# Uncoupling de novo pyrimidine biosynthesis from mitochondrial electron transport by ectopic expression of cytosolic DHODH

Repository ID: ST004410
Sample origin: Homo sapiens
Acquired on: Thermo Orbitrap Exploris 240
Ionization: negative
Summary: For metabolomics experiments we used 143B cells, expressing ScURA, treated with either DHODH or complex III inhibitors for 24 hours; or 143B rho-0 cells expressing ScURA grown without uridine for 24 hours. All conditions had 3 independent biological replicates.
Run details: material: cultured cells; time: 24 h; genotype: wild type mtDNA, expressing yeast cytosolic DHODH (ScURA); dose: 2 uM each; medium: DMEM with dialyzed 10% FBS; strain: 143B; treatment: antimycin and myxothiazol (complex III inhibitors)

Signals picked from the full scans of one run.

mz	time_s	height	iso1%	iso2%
145.098	680	4.0e5	-	-
306.076	680	2.2e5	-	-
592.830	680	1.5e5	-	-
394.872	680	1.5e5	-	-
470.879	681	3.7e5	-	-
365.025	682	3.5e5	-	-
195.906	683	4.2e5	-	-
134.895	683	2.1e5	-	-
88.004	683	1.8e5	-	-
255.237	683	1.8e5	-	-
129.056	686	3.0e5	-	-
492.861	686	2.1e5	-	-
60.009	687	5.0e5	-	-
216.854	687	3.8e5	-	-
117.929	688	3.6e5	-	-
297.244	688	2.5e5	-	-
157.087	688	1.7e5	-	-
392.876	688	1.3e5	-	-
281.249	689	1.9e5	-	-
196.895	690	1.1e6	-	-
61.000	690	5.0e5	-	-
60.986	691	5.7e5	-	-
128.035	691	2.5e5	-	-
88.040	691	1.1e5	-	-
388.867	693	2.1e5	-	-
197.895	693	1.2e5	-	-
61.000	694	6.3e5	-	-
352.924	695	1.5e5	-	-
60.986	696	5.2e5	-	-
234.923	697	4.5e5	-	-
293.176	697	1.9e5	-	-
80.965	699	3.9e5	-	-
154.062	699	1.5e5	-	-
344.319	700	2.4e5	-	-
547.014	701	3.3e5	-	-
85.030	701	2.0e5	-	-
281.161	701	1.3e5	-	-
469.027	701	1.2e5	-	-
196.976	702	6.2e5	-	-
230.914	702	2.8e5	-	-
89.043	702	1.3e5	-	-
112.937	703	9.3e5	-	-
195.086	703	2.9e5	-	-
184.961	704	2.2e5	-	-
216.854	705	5.1e5	-	-
131.083	705	2.3e5	-	-
87.045	706	1.1e5	-	-
525.032	707	6.2e5	-	-
60.987	707	5.6e5	-	-
371.050	707	3.9e5	-	-
165.041	707	1.5e5	-	-
101.061	708	1.6e6	10	-
61.000	708	5.5e5	-	-
700.996	708	2.5e5	-	-
234.936	711	1.8e5	-	-
86.975	712	4.5e5	-	-
157.123	712	2.8e5	-	-
88.040	712	2.1e5	-	-
722.978	713	2.1e5	-	-
257.240	713	1.8e5	-	-
272.934	714	3.9e5	-	-
237.134	714	2.4e5	-	-
60.991	715	8.8e5	-	-
61.000	715	8.0e5	-	-
226.863	715	4.6e5	-	-
185.118	715	2.6e5	-	-
212.913	715	2.0e5	-	-
216.925	715	1.6e5	-	-
96.960	717	3.2e5	-	-
350.913	717	1.7e5	-	-
86.975	719	4.4e5	-	-
248.887	719	1.6e5	-	-
406.840	719	1.3e5	-	-
416.866	720	1.9e5	-	-
570.835	721	1.8e5	-	-
241.217	722	2.0e5	-	-
592.830	723	2.7e5	-	-
184.961	723	2.0e5	-	-
352.924	723	1.7e5	-	-
374.878	724	2.2e5	-	-
410.849	725	2.6e5	-	-
272.887	726	2.0e5	-	-
253.217	728	2.3e5	-	-
416.866	728	2.0e5	-	-
78.959	729	3.8e5	-	-
170.997	729	1.8e5	-	-
60.986	729	5.7e5	-	-
226.863	729	4.9e5	-	-
60.997	731	4.4e5	-	-
61.000	731	4.3e5	-	-
88.004	731	1.6e5	-	-
89.043	731	1.5e5	-	-
216.925	732	2.5e5	-	-
350.913	732	1.9e5	-	-
255.237	732	1.8e5	-	-
85.030	732	1.5e5	-	-
61.000	733	6.2e5	-	-
61.000	734	6.5e5	-	-
60.987	734	5.3e5	-	-
448.897	735	3.0e5	-	-
